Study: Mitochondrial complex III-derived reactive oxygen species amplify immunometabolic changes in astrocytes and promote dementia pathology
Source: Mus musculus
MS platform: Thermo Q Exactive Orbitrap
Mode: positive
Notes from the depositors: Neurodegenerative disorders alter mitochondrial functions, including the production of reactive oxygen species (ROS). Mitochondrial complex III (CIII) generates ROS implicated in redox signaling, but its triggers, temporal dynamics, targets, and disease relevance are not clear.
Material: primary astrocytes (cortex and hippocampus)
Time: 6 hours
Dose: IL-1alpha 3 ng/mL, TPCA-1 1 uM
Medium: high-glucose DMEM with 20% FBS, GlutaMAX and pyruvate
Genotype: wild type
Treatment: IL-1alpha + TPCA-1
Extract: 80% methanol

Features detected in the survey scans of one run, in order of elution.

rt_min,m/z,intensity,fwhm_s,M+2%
6.74,148.075,9.5e4,12,-
6.74,311.134,9.5e4,15,-
6.74,188.068,5.3e4,9,-
6.74,416.078,4.7e4,16,-
6.74,261.120,4.4e4,13,-
6.74,251.076,4.2e4,16,-
6.74,172.096,4.1e4,52,-
6.74,618.213,4.1e4,9,-
6.74,399.143,4.1e4,10,-
6.74,172.075,4.0e4,12,-
6.76,76.076,3.8e5,13,-
6.76,120.084,1.4e5,15,-
6.76,245.149,1.1e5,16,-
6.76,166.099,1.0e5,13,-
6.76,191.089,8.2e4,12,-
6.76,119.073,6.0e4,15,-
6.76,161.107,5.8e4,12,-
6.76,136.075,5.6e4,12,-
6.76,317.097,4.6e4,7,-
6.76,259.190,3.7e4,175,-
6.78,153.090,1.1e5,29,-
6.78,590.463,1.0e5,44,-
6.78,116.107,5.5e4,43,-
6.78,787.602,4.5e4,30,-
6.78,471.145,3.9e4,13,-
6.78,309.059,3.6e4,47,-
6.80,117.113,1.7e5,27,-
6.80,339.079,8.0e4,7,-
6.80,762.590,5.9e4,43,-
6.80,165.056,5.5e4,52,-
6.80,151.097,4.6e4,53,-
6.80,111.079,4.1e4,91,-
6.80,371.207,3.8e4,12,-
6.82,484.228,3.5e5,7,11
6.82,118.122,3.4e5,17,-
6.82,148.097,2.2e5,15,-
6.82,506.211,1.7e5,9,-
6.82,164.070,1.1e5,15,-
6.82,205.120,9.2e4,10,-
6.82,423.134,6.0e4,6,-
6.82,693.258,5.0e4,6,-
6.82,706.536,4.1e4,19,-
6.84,382.158,2.0e5,10,-
6.84,234.022,1.4e5,11,-
6.84,528.192,7.9e4,7,-
6.84,132.987,7.4e4,15,-
6.84,417.126,4.3e4,7,-
6.84,241.227,3.4e4,9,-
6.86,133.099,3.3e5,5,-
6.86,379.170,3.3e5,11,-
6.86,360.176,2.3e5,12,-
6.86,152.070,8.8e4,31,-
6.86,401.152,7.1e4,9,-
6.86,346.071,4.7e4,7,-
6.86,293.046,4.3e4,6,-
6.88,160.096,1.3e5,12,-
6.88,85.028,1.0e5,7,-
6.88,625.289,7.2e4,12,-
6.88,215.138,6.3e4,21,-
6.88,102.091,6.0e4,13,-
6.88,169.096,5.8e4,26,-
6.88,626.291,5.0e4,6,-
6.88,273.129,3.5e4,13,-
6.90,450.244,4.4e5,11,13
6.90,472.226,2.2e5,10,-
6.90,132.113,1.4e5,11,-
6.90,494.208,1.3e5,11,-
6.90,305.095,8.8e4,10,-
6.90,193.045,6.8e4,11,-
6.90,204.145,6.0e4,11,-
6.90,554.216,5.6e4,11,-
6.90,456.223,5.2e4,10,-
6.90,136.112,4.4e4,39,-
6.90,812.611,3.9e4,11,-
6.92,734.567,1.5e5,127,-
6.92,165.058,8.1e4,91,-
6.92,213.098,7.5e4,28,-
6.92,455.222,7.0e4,5,-
6.92,734.401,6.9e4,8,-
6.92,195.122,5.7e4,12,-
6.94,760.583,4.4e5,128,-
6.94,226.104,3.1e5,15,-
6.94,205.120,2.1e5,10,-
6.94,236.124,1.6e5,16,-
6.94,382.210,1.1e5,10,-
6.94,516.260,1.1e5,12,29
6.94,810.598,1.0e5,128,-
6.94,439.229,9.5e4,12,-
6.94,444.236,8.8e4,6,-
6.94,788.613,7.7e4,13,-
6.94,365.158,5.1e4,8,-
6.94,127.122,4.8e4,10,-
6.94,399.202,4.1e4,7,-
6.94,629.344,4.0e4,7,-
6.96,438.242,4.2e5,12,15
6.96,460.223,2.3e5,12,-
6.96,350.712,1.4e5,6,-
6.96,700.417,1.3e5,8,46
6.96,145.049,1.1e5,12,-
6.96,438.730,1.0e5,8,-
6.96,270.147,8.4e4,26,-
6.96,285.164,8.1e4,7,-
6.96,165.044,7.8e4,22,-
6.96,75.031,7.1e4,7,-
6.96,307.146,6.1e4,5,-
6.96,368.170,6.0e4,7,-
6.96,329.142,5.4e4,7,-
6.96,87.093,5.2e4,7,-
6.96,722.399,4.4e4,7,-
6.98,134.027,3.0e5,13,-
6.98,591.305,2.1e5,10,33
6.98,427.244,2.1e5,8,-
6.98,202.118,1.5e5,18,-
6.98,498.250,8.5e4,11,-
6.98,569.323,7.1e4,8,-
6.98,204.141,6.8e4,13,-
6.98,383.210,6.4e4,8,-
6.98,334.100,5.8e4,11,-
6.98,514.767,5.7e4,5,-
6.98,809.585,5.7e4,17,-
6.98,515.767,5.6e4,5,-
6.98,455.725,5.4e4,7,-
6.98,744.380,5.1e4,8,-
6.98,361.696,4.7e4,6,-
6.98,191.048,4.4e4,12,-
6.98,587.334,4.4e4,7,-
7.00,348.173,4.1e5,15,-
7.00,176.065,3.9e5,15,-
7.00,277.150,1.5e5,15,-
7.00,520.232,1.5e5,11,28
7.00,232.102,7.7e4,18,-
7.00,403.177,7.5e4,6,-
7.00,165.043,6.6e4,16,-
7.00,427.106,4.5e4,5,-
7.00,731.604,4.3e4,22,-
7.02,293.074,8.9e4,19,-
7.02,518.239,5.6e4,8,-
7.02,204.103,4.8e4,5,-
7.02,237.075,4.3e4,13,-
7.02,188.175,4.2e4,69,-
7.04,118.081,3.9e5,7,-
7.04,205.120,1.1e5,6,-
7.04,405.124,8.6e4,11,-
7.04,321.201,8.1e4,12,-
7.04,234.022,7.1e4,12,-
7.06,223.165,1.4e5,12,-
7.06,258.074,1.3e5,16,-
7.06,449.158,7.0e4,13,-
7.06,460.238,5.5e4,10,-
7.06,171.095,3.8e4,7,-
7.08,118.093,1.8e5,12,-
7.08,374.183,8.3e4,15,-
7.08,294.114,7.1e4,38,-
7.08,176.130,5.5e4,5,-
7.08,296.095,4.8e4,11,-
7.08,189.073,4.2e4,6,-
7.08,124.075,4.2e4,13,-
7.08,118.069,4.0e4,10,-
7.10,241.103,8.6e4,12,-
7.10,192.101,6.7e4,13,-
7.10,224.042,4.4e4,7,-
7.10,784.580,4.0e4,6,-
7.10,320.074,3.5e4,13,-
7.10,536.164,3.5e4,23,-
7.10,199.041,3.4e4,9,-
7.12,235.165,2.2e5,10,-
7.12,264.081,1.4e5,13,-
7.12,177.136,1.0e5,12,-
7.12,225.020,5.2e4,11,-
7.12,346.072,4.7e4,7,-
7.12,238.027,4.1e4,9,-
7.12,249.081,3.9e4,10,-
7.14,156.042,3.2e5,10,-
7.14,209.092,2.7e5,15,-
7.14,283.113,1.8e5,12,-
7.14,247.003,1.6e5,10,-
7.14,202.107,1.6e5,15,-
7.14,324.089,1.4e5,7,-
7.14,382.094,6.7e4,20,-
7.14,329.005,5.7e4,11,-
7.14,302.108,5.7e4,10,-
7.14,348.038,4.9e4,6,-
7.14,207.028,4.6e4,9,-
7.14,257.147,4.6e4,5,-
7.14,319.079,4.5e4,11,-
7.14,267.049,3.5e4,7,-
7.14,461.197,3.3e4,6,-
7.16,395.163,2.2e5,16,-
7.16,378.085,1.2e5,13,-
7.16,165.044,9.7e4,26,-
7.16,165.057,9.0e4,22,-
7.16,128.953,7.4e4,15,-
7.16,380.114,6.9e4,22,-
7.16,332.096,6.6e4,15,-
7.16,455.171,4.7e4,9,-
7.16,531.161,4.6e4,5,-
7.16,460.088,4.4e4,10,-
7.16,306.028,4.2e4,9,-
7.16,221.115,4.0e4,10,-
7.16,457.151,4.0e4,12,-
7.16,203.183,3.7e4,11,-
7.16,227.075,3.7e4,9,-
7.16,155.117,3.5e4,13,-
7.16,477.166,3.4e4,7,-
7.16,115.050,3.4e4,18,-
7.18,373.181,2.7e5,17,-
7.18,184.096,5.1e4,16,-
7.18,225.038,4.3e4,11,-
7.18,126.128,4.1e4,25,-
7.18,278.170,3.9e4,9,-
7.18,218.138,3.6e4,10,-
7.20,118.096,4.3e4,15,-
7.22,291.069,4.3e5,17,-
7.22,448.174,4.9e4,7,-
7.22,355.119,4.2e4,11,-
7.22,391.147,4.0e4,18,-
7.24,137.045,4.4e5,17,-
7.24,307.043,1.8e5,13,-
7.24,269.087,1.4e5,15,-
7.24,336.124,1.1e5,32,-
7.24,427.176,6.5e4,20,-
7.24,327.140,5.4e4,13,-
7.24,132.142,5.1e4,13,-
7.24,405.156,4.0e4,23,-
7.24,151.086,3.6e4,107,-
7.24,156.102,3.6e4,26,-
7.24,258.068,3.5e4,21,-
7.26,207.080,2.5e5,11,-
7.26,236.074,2.4e5,41,-
7.26,389.150,1.9e5,32,-
7.26,516.260,8.0e4,12,-
7.26,350.171,7.0e4,16,-
7.26,329.142,6.9e4,12,-
7.26,220.069,6.8e4,13,-
7.26,252.048,5.3e4,12,-
7.26,207.124,4.7e4,10,-
7.26,228.232,3.5e4,9,-
7.26,518.259,3.5e4,9,-
7.28,132.110,2.1e5,12,-
7.28,138.066,1.7e5,12,-
7.28,180.076,1.5e5,11,-
7.28,274.113,1.3e5,15,-
7.28,132.088,1.3e5,12,-
7.28,86.099,8.5e4,12,-
7.28,351.213,7.3e4,7,-
7.28,199.084,7.3e4,10,-
7.28,307.147,6.0e4,12,-
7.28,744.380,5.3e4,9,-
7.28,522.230,5.3e4,15,-
7.28,258.093,5.0e4,18,-
7.28,542.226,4.8e4,11,-
7.28,361.696,3.8e4,7,-
7.28,172.096,3.6e4,15,-
7.28,706.536,3.4e4,23,-
7.30,214.092,2.6e5,16,-
7.30,367.168,2.4e5,16,15
7.30,427.245,1.6e5,9,-
7.30,438.730,1.3e5,10,-
7.30,153.090,1.2e5,43,-
7.30,350.712,9.7e4,9,-
7.30,498.249,9.4e4,11,-
7.30,428.244,9.1e4,7,-
7.30,403.177,6.8e4,16,-
7.30,285.165,6.5e4,10,-
7.30,239.111,5.8e4,10,-
7.30,87.093,5.8e4,11,-
7.30,238.071,4.9e4,18,-
7.30,782.406,4.7e4,9,-
7.30,522.211,4.3e4,10,-
7.30,662.501,4.1e4,7,-
7.30,722.399,3.9e4,6,-
7.30,129.066,3.9e4,15,-
7.30,514.767,3.9e4,9,-
7.30,188.175,3.8e4,44,-
7.30,474.250,3.6e4,11,-
7.30,784.580,3.4e4,9,-
7.32,591.305,2.1e5,11,32
7.32,700.417,1.8e5,9,43
7.32,167.055,1.7e5,53,-
7.32,439.229,1.3e5,9,-
7.32,383.142,1.2e5,11,-
7.32,382.210,1.2e5,11,-
7.32,132.111,1.2e5,16,-
7.32,250.050,9.7e4,15,-
7.32,405.124,9.1e4,16,-
7.32,328.189,7.9e4,13,-
7.32,569.323,7.4e4,7,-
7.32,758.567,5.4e4,6,-
7.32,673.308,5.2e4,12,-
7.32,115.075,4.5e4,16,-
7.32,378.135,4.5e4,6,-
7.32,629.344,4.5e4,9,-
7.32,216.089,4.2e4,9,-
7.32,82.065,4.1e4,7,-
7.32,515.768,3.6e4,7,-
7.35,133.099,4.2e5,7,-
7.35,460.223,2.8e5,13,-
7.35,174.123,1.8e5,17,-
7.35,520.232,1.6e5,13,-
7.35,327.194,1.2e5,12,-
7.35,438.229,1.2e5,9,-
7.35,165.058,8.9e4,10,-
7.35,84.057,4.6e4,9,-
7.35,517.262,4.4e4,9,-
7.35,244.066,4.4e4,16,-
7.35,258.119,4.2e4,15,-
7.35,805.390,3.7e4,5,-
7.35,273.129,3.6e4,14,-
7.35,383.710,3.3e4,9,-
7.37,440.240,8.0e4,12,-
7.37,451.137,7.3e4,22,-
7.37,280.075,4.4e4,13,-
7.37,429.156,4.1e4,13,-
7.37,518.239,4.0e4,11,-
7.37,178.053,3.9e4,10,-
7.37,804.389,3.5e4,10,-
7.39,80.049,7.0e4,31,-
7.39,132.120,5.6e4,9,-
7.39,407.148,4.4e4,15,-
7.39,315.139,4.2e4,12,-
7.39,132.131,3.6e4,12,-
7.39,98.060,3.6e4,95,-
7.41,133.099,3.2e5,7,-
7.41,407.223,1.9e5,10,-
7.41,130.050,1.3e5,16,-
7.41,449.158,9.7e4,20,38
7.41,390.152,6.2e4,23,-
7.41,491.193,4.8e4,9,-
7.41,602.235,4.2e4,20,-
7.41,145.049,3.5e4,11,-
7.43,317.155,8.2e4,11,-
7.43,489.213,7.2e4,9,-
7.43,357.098,3.8e4,33,-
7.45,146.081,4.2e5,13,-
7.45,358.131,7.6e4,9,-
7.45,416.212,6.8e4,11,-
7.45,429.205,6.6e4,10,-
7.45,298.110,5.2e4,13,-
7.45,418.140,4.8e4,10,-
7.45,379.087,4.3e4,11,-
7.45,400.080,3.6e4,11,-
7.47,318.077,2.2e5,33,12
7.47,86.060,1.7e5,21,-
7.47,168.063,1.3e5,11,-
7.47,246.082,1.2e5,13,-
7.47,160.108,1.1e5,11,-
7.47,336.149,5.5e4,11,-
7.47,276.129,5.3e4,14,-
7.47,376.130,3.9e4,10,-
7.47,336.075,3.8e4,14,-
7.49,138.055,2.0e5,18,-
7.49,440.122,4.1e4,6,-
7.51,178.086,3.3e5,13,-
7.51,227.037,2.3e5,11,14
7.51,378.085,1.1e5,14,-
7.53,329.006,8.6e4,20,-
7.53,460.088,3.6e4,14,-
7.53,432.008,3.5e4,29,-
7.53,369.048,3.4e4,8,-
7.55,247.003,3.2e5,18,14
7.55,225.020,7.5e4,27,-
7.55,178.122,4.6e4,60,-
7.55,264.017,3.7e4,20,-
7.55,207.124,3.5e4,52,-
7.58,306.028,1.1e5,25,27
7.58,348.038,9.5e4,25,-
7.58,224.042,5.8e4,45,-
7.58,199.041,5.3e4,29,-
7.58,350.018,4.6e4,27,-
7.58,330.973,4.2e4,13,-
7.60,90.091,2.9e5,18,-
7.60,170.117,1.5e5,14,-
7.60,225.038,6.7e4,47,-
7.60,313.000,5.0e4,24,-
7.60,349.124,4.5e4,9,-
7.60,308.007,3.4e4,23,-
7.62,328.138,2.5e5,13,-
7.62,245.160,9.6e4,11,-
7.62,350.120,6.1e4,16,-
7.62,294.085,4.2e4,10,-
7.64,309.069,1.9e5,19,-
7.64,194.084,1.1e5,19,-
7.64,350.095,9.8e4,21,-
7.64,329.116,6.1e4,15,-
7.64,207.103,5.6e4,13,-
7.64,205.105,3.9e4,24,-
7.66,287.087,3.7e5,19,16
7.66,451.080,4.9e4,15,-
7.68,210.100,3.3e5,54,-
7.68,132.081,7.9e4,16,-
7.68,453.137,5.0e4,11,-
7.68,491.176,3.8e4,10,-
7.70,249.060,2.2e5,15,-
7.70,328.113,1.9e5,19,-
7.70,159.091,1.6e5,15,-
7.70,144.081,1.4e5,15,-
7.70,165.043,8.9e4,35,-
7.70,391.072,7.5e4,20,-
7.70,170.060,5.8e4,13,-
7.70,480.102,5.4e4,14,-
